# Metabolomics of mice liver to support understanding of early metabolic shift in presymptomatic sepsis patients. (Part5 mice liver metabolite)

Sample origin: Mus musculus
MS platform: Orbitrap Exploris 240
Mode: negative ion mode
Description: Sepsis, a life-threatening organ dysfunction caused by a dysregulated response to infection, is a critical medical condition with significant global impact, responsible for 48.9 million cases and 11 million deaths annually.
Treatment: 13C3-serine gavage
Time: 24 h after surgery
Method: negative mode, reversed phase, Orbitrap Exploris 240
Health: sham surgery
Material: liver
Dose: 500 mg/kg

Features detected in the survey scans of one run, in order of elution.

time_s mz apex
881 738.767 4.7e4
883 462.878 6.3e4
885 102.933 7.6e4
886 212.911 2.6e5
886 338.874 2.4e5
886 515.823 2.0e5
886 241.914 1.9e5
886 183.856 1.9e5
886 500.785 1.4e5
886 201.867 1.2e5
886 235.827 1.1e5
886 527.807 1.1e5
886 312.836 1.0e5
886 350.858 9.3e4
886 199.851 8.1e4
886 597.790 8.0e4
886 259.872 7.6e4
886 225.798 6.5e4
886 583.811 6.4e4
886 342.825 5.6e4
886 181.907 5.5e4
886 418.846 4.7e4
886 127.867 4.5e4
887 219.951 1.4e5
887 518.831 4.5e4
893 276.896 4.6e4
894 339.808 4.6e4
